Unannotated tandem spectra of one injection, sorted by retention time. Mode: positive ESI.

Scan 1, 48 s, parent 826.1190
mz	Relative (%)
188.070	28
189.072	3
205.097	9
622.029	100
623.032	13

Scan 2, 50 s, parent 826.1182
mz	Relative (%)
188.070	27
189.074	3
205.098	8
622.029	100
623.031	11

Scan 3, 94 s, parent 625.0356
mz	Relative (%)
393.970	3
477.990	5
540.006	13
558.016	4
622.029	100
623.032	32

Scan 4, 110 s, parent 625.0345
mz	Relative (%)
475.996	3
477.988	5
540.005	13
541.008	3
558.016	4
622.029	100
623.032	31

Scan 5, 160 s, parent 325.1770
mz	Relative (%)
99.083	3
110.076	4
120.081	7
124.062	8
125.074	4
126.057	11
149.014	4
153.924	4
155.114	3
167.020	9
170.052	4
176.066	3
177.992	4
182.090	4
184.116	3
189.103	5
192.108	3
207.114	22
211.140	3
225.122	41
226.127	10
233.087	3
237.080	3
242.127	6
274.993	3
276.155	4
307.165	11
325.175	100

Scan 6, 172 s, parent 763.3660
mz	Relative (%)
86.091	11
191.085	10
199.179	72
202.082	21
205.081	15
219.081	12
227.178	19
239.111	15
257.122	30
297.159	17
315.110	20
315.166	9
317.112	12
333.122	24
336.121	9
341.217	12
430.135	18
446.207	11
448.147	36
483.307	14
519.187	11
537.198	28
538.195	15
541.277	10
559.293	16
650.270	11
674.324	15
763.363	100

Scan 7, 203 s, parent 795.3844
mz	Relative (%)
183.110	9
187.104	10
201.123	100
204.134	13
215.112	9
229.117	67
230.116	18
284.133	20
314.168	11
318.181	17
328.184	28
330.128	29
379.172	10
401.206	10
415.194	12
429.199	18
432.215	14
513.267	9
516.240	9
558.240	35
559.233	9
620.294	29
629.318	13
657.319	15
735.322	33
736.335	9
756.372	17
757.382	11

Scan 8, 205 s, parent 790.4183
mz	Relative (%)
84.093	9
129.099	11
160.040	7
187.106	100
188.113	13
217.136	8
233.106	7
244.131	9
288.151	22
308.689	9
341.174	8
373.188	10
421.268	8
460.742	12
461.246	10
511.296	8
538.779	8
574.169	10
593.305	8
594.317	8
624.346	9
637.843	14
674.866	11
683.593	8
697.875	9
764.443	10
772.392	8
781.924	8

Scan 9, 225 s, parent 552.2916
mz	Relative (%)
110.072	9
120.080	5
129.105	4
132.084	6
159.090	31
169.062	6
170.058	7
197.118	29
198.122	5
203.077	8
211.134	25
212.136	5
224.109	4
237.133	11
245.091	21
245.164	4
251.147	6
288.120	7
350.170	4
350.217	8
368.200	5
371.155	4
390.113	6
471.262	7
472.272	100
473.271	22
474.280	6
487.359	5

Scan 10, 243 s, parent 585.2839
mz	Relative (%)
110.070	10
129.103	10
183.105	15
184.096	7
197.117	8
199.116	9
205.035	7
211.135	32
214.130	7
220.107	7
241.028	10
241.124	7
254.112	6
271.106	7
278.132	8
279.128	7
297.162	11
311.200	7
340.187	7
344.139	8
406.131	7
450.231	9
467.436	6
473.687	7
558.027	6
569.284	8
583.367	18
585.281	100

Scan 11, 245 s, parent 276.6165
mz	Relative (%)
93.057	5
95.048	5
108.091	3
120.077	3
121.028	5
122.060	4
131.086	3
141.072	4
147.083	3
163.026	4
169.081	4
170.098	4
178.097	3
180.091	3
181.089	4
182.095	12
183.103	100
184.106	13
185.111	7
196.110	3
197.117	41
198.116	3
209.123	3
225.105	4
235.095	4
257.124	5

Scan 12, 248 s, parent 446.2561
mz	Relative (%)
133.103	4
173.130	3
182.098	8
183.102	66
184.108	10
196.112	6
197.119	100
198.119	4
209.130	4
216.106	3
227.183	3
235.166	4
240.186	3
275.136	3
443.248	3
446.254	16

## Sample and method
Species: Mus musculus
Instrument: impact
Method: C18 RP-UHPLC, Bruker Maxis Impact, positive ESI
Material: caecum tissue
Extract: methanol-water (1:1)
Health: healthy
Dataset: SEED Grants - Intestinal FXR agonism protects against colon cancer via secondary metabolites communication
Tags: SEED Grants, Mouse, GNPS, Metabolomics
